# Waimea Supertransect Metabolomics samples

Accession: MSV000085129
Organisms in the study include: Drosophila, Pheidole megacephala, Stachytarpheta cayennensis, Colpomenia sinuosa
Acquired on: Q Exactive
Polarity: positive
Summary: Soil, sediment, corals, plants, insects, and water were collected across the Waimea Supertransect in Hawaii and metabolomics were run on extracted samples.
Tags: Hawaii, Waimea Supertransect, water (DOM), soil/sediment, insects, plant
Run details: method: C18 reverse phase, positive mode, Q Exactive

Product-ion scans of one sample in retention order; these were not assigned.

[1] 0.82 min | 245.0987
• 86.0968	31
• 116.0712	25
• 126.0554	37
• 138.0553	35
• 168.0651	25
• 185.0926	26
• 186.1127	24
• 203.1028	24
• 227.1403	29
• 245.0994	999

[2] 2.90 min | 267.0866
• 117.0549	108
• 147.0803	99
• 161.0599	110
• 175.0746	95
• 189.0534	103
• 203.0706	117
• 207.0635	169
• 221.0796	147
• 249.0765	117
• 267.0839	999

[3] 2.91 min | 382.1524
• 83.0497	785
• 91.0547	599
• 99.0447	512
• 101.0602	706
• 111.0446	676
• 125.0598	910
• 230.1756	687
• 328.2271	493
• 347.1130	830
• 364.2470	999

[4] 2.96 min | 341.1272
• 100.1127	846
• 158.0811	643
• 175.0755	464
• 217.0856	589
• 231.1019	428
• 277.1077	502
• 305.1050	485
• 309.1111	550
• 323.1186	855
• 341.1235	999

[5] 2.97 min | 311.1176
• 177.0676	571
• 233.0432	511
• 233.0782	602
• 247.0961	730
• 265.1061	488
• 275.0924	488
• 279.0942	513
• 293.0677	804
• 293.1076	811
• 293.1469	999

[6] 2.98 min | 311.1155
• 159.0801	247
• 191.0692	251
• 219.1020	264
• 233.0780	361
• 247.0949	343
• 265.1047	270
• 293.0669	292
• 293.1056	427
• 293.1475	286
• 311.1119	999

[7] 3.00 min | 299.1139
• 137.0597	520
• 161.0595	676
• 175.0750	766
• 179.0698	521
• 193.0857	578
• 203.0702	667
• 221.0458	589
• 221.0803	999
• 235.0964	570
• 281.1022	738

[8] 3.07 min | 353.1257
• 95.0498	194
• 201.0919	205
• 275.0953	224
• 289.1087	248
• 293.1078	198
• 321.1075	326
• 321.1444	227
• 335.1167	433
• 335.1574	204
• 353.1245	999

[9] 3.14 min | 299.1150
• 156.0655	832
• 161.0600	586
• 175.0753	734
• 179.0704	539
• 193.0858	752
• 203.0708	661
• 207.0647	572
• 221.0807	999
• 235.0963	596
• 281.1035	556

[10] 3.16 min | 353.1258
• 148.1123	213
• 247.0948	257
• 289.1092	257
• 317.1040	233
• 321.1065	335
• 321.1458	293
• 335.0756	231
• 335.1167	351
• 335.1623	223
• 353.1233	999

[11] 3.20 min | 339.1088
• 233.0797	365
• 247.0603	336
• 261.0763	362
• 279.0880	327
• 303.1240	367
• 307.0905	319
• 307.1272	350
• 321.0995	343
• 321.1326	328
• 339.1056	999

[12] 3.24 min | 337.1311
• 213.0911	162
• 227.1066	182
• 259.0247	230
• 259.0943	170
• 273.0410	165
• 273.1127	213
• 305.1128	347
• 319.0823	178
• 319.1169	308
• 337.1266	999

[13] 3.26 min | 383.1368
• 155.1431	841
• 198.1855	999
• 245.0817	541
• 259.0982	653
• 273.1134	543
• 301.1085	545
• 305.0663	569
• 305.1049	567
• 333.0993	637
• 351.1107	634

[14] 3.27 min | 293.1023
• 159.0920	415
• 187.0752	366
• 229.1215	286
• 233.0435	399
• 233.0781	325
• 247.0947	323
• 275.0556	408
• 275.0938	444
• 275.1254	396
• 293.1031	999

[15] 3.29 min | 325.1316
• 150.0776	474
• 173.0961	372
• 201.0907	365
• 205.0493	384
• 219.1007	368
• 247.0602	451
• 247.0952	511
• 261.1130	457
• 307.1208	550
• 325.1281	999

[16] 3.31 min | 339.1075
• 173.0963	413
• 215.0698	374
• 215.1064	358
• 233.0799	382
• 247.0588	388
• 261.0761	544
• 261.1106	359
• 307.1302	361
• 321.1301	720
• 339.1055	999

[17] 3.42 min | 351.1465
• 227.1062	243
• 245.1160	240
• 259.1313	231
• 273.0769	281
• 273.1089	300
• 305.1399	264
• 319.0787	285
• 319.1274	399
• 333.1363	354
• 351.1447	999

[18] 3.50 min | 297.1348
• 177.0545	725
• 177.0908	632
• 191.1065	701
• 205.0497	728
• 219.0651	999
• 219.1009	880
• 233.1176	726
• 237.0751	764
• 279.1235	719
• 297.1314	705

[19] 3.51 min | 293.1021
• 173.0958	341
• 187.0757	316
• 187.1118	383
• 233.0445	509
• 233.0796	436
• 233.1155	351
• 275.0551	334
• 275.0902	320
• 275.1294	421
• 293.1011	999

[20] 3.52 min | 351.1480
• 164.0704	298
• 245.1172	250
• 273.0768	282
• 273.1143	253
• 287.1287	268
• 305.1396	272
• 315.1235	271
• 319.1269	361
• 333.1350	366
• 351.1440	999

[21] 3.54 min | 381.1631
• 243.0658	505
• 289.0730	633
• 289.1155	545
• 303.0872	560
• 303.1259	501
• 331.1260	723
• 345.1336	503
• 349.0941	907
• 349.1389	999
• 363.1497	983

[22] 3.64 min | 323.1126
• 175.0754	355
• 203.0702	441
• 217.0853	358
• 231.0645	368
• 245.0803	496
• 245.1166	364
• 263.0901	415
• 291.0880	361
• 305.1390	503
• 323.1111	999

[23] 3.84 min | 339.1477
• 201.0909	567
• 219.0657	477
• 219.1014	496
• 233.0809	442
• 247.0598	595
• 247.0961	493
• 261.0768	434
• 261.1131	736
• 307.0812	441
• 339.1433	999

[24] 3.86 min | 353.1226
• 215.0706	388
• 215.1068	354
• 229.1224	349
• 233.0808	367
• 261.0750	469
• 275.0918	402
• 275.1263	350
• 293.1031	357
• 321.0975	424
• 353.1212	999

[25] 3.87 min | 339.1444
• 173.0962	599
• 201.0907	685
• 219.0649	633
• 219.1009	573
• 233.0806	548
• 243.1017	591
• 247.0596	599
• 247.0965	616
• 261.1120	870
• 339.1425	999

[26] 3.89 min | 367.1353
• 229.0860	426
• 229.1219	343
• 243.1011	379
• 247.0958	375
• 275.0550	420
• 275.0919	397
• 289.1078	467
• 289.1439	338
• 335.1135	409
• 367.1366	999

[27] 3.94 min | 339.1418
• 105.0339	865
• 201.0912	571
• 219.0653	578
• 229.0860	489
• 233.1166	471
• 247.0599	482
• 247.0963	641
• 261.1120	703
• 307.1189	590
• 339.1424	999

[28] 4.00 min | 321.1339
• 201.0550	288
• 201.0908	314
• 215.1071	281
• 229.0495	373
• 243.0650	261
• 243.1015	309
• 261.0767	379
• 261.1100	309
• 303.1595	273
• 321.1320	999

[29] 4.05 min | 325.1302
• 187.0755	627
• 205.0859	647
• 215.0707	525
• 215.1064	509
• 233.0806	999
• 247.0966	781
• 247.1328	614
• 265.1076	501
• 293.1029	542
• 325.1269	777

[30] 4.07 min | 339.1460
• 201.0910	782
• 219.0655	688
• 219.1007	771
• 229.0858	624
• 233.1169	646
• 247.0603	639
• 247.0966	748
• 261.1123	925
• 307.1188	634
• 339.1424	999

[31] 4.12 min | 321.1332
• 173.0960	298
• 201.0910	321
• 229.0493	303
• 243.1012	304
• 243.1378	298
• 261.0768	404
• 261.1126	339
• 289.0710	366
• 303.1588	305
• 321.1320	999

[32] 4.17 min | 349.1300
• 201.0903	284
• 229.0862	320
• 229.1214	285
• 257.1187	278
• 271.0977	335
• 271.1336	396
• 317.1382	275
• 331.1544	460
• 331.1915	357
• 349.1260	999

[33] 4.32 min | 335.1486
• 215.0706	209
• 215.1066	264
• 229.1224	234
• 243.0653	244
• 257.1172	291
• 275.0923	260
• 275.1280	242
• 303.1235	207
• 317.1753	336
• 335.1473	999

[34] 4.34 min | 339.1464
• 159.0806	575
• 187.0756	712
• 201.0911	590
• 215.0703	647
• 219.1012	890
• 229.0858	600
• 247.0963	999
• 261.1122	575
• 307.1182	561
• 339.1417	641

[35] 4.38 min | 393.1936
• 199.1124	436
• 269.1534	440
• 283.1327	439
• 301.1070	516
• 315.1606	499
• 329.0304	527
• 343.1549	458
• 361.1318	465
• 375.1806	538
• 393.1980	999

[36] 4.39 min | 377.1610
• 119.0858	184
• 145.1012	159
• 173.0967	158
• 185.0961	160
• 257.1152	168
• 285.0762	195
• 299.1282	192
• 317.1382	206
• 359.1850	211
• 377.1570	999

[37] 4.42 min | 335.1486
• 215.0699	305
• 215.1066	365
• 229.1224	311
• 243.0645	304
• 243.1011	312
• 257.1176	268
• 261.0859	305
• 275.1282	338
• 317.1751	344
• 335.1473	999

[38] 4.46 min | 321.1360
• 201.0906	414
• 229.0489	374
• 229.0853	356
• 229.1223	328
• 243.1379	491
• 261.0762	502
• 261.1125	467
• 289.1418	442
• 303.1594	409
• 321.1321	999

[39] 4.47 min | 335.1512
• 215.1062	331
• 229.1227	257
• 243.0652	290
• 243.1016	259
• 257.1171	347
• 261.1132	259
• 275.0928	392
• 275.1286	260
• 317.1752	335
• 335.1475	999

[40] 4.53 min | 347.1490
• 119.0858	244
• 227.1069	302
• 241.1227	276
• 255.1011	233
• 269.1543	279
• 283.1687	227
• 287.0928	226
• 287.1289	320
• 329.1749	355
• 347.1475	999

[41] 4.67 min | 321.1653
• 173.0961	352
• 201.0911	398
• 243.1019	339
• 243.1381	424
• 261.0388	344
• 261.1109	420
• 289.1084	361
• 289.1437	397
• 303.1596	348
• 321.1686	999

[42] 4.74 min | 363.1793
• 225.1273	248
• 243.1005	233
• 243.1380	254
• 271.1331	300
• 285.1487	325
• 303.1599	328
• 331.1543	348
• 345.1698	306
• 345.2067	229
• 363.1785	999

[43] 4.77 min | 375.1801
• 119.0860	190
• 133.1015	169
• 255.1385	153
• 283.1327	172
• 297.1487	193
• 297.1851	167
• 315.1587	215
• 343.1544	192
• 357.2058	259
• 375.1783	999

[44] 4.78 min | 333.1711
• 185.0962	260
• 213.0912	230
• 213.1276	262
• 273.1129	308
• 273.1493	323
• 301.1116	276
• 301.1444	275
• 315.1591	254
• 315.1961	266
• 333.1683	999

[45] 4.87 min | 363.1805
• 107.0860	243
• 135.0808	200
• 225.1275	213
• 243.1373	218
• 257.1160	215
• 285.1490	321
• 303.1596	246
• 331.1544	290
• 345.1684	238
• 363.1785	999

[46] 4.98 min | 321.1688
• 187.1116	386
• 201.1276	328
• 215.1069	337
• 229.0860	453
• 229.1220	549
• 243.1375	430
• 261.1111	443
• 261.1490	492
• 289.1436	659
• 321.1681	999

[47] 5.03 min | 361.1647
• 145.1018	260
• 227.1072	252
• 241.1235	264
• 269.1178	239
• 283.1335	231
• 283.1699	393
• 301.1815	241
• 329.1394	241
• 343.1909	344
• 361.1626	999

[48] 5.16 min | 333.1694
• 98.9847	267
• 119.0858	265
• 213.1277	289
• 227.1056	266
• 255.1386	291
• 259.1333	313
• 273.1488	323
• 301.1440	364
• 315.1958	312
• 333.1683	999

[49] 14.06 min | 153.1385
• 79.9971	44
• 89.0025	466
• 98.0077	88
• 100.0148	33
• 101.0117	76
• 112.0182	132
• 117.9598	197
• 135.9701	100
• 140.9755	54
• 153.1386	999
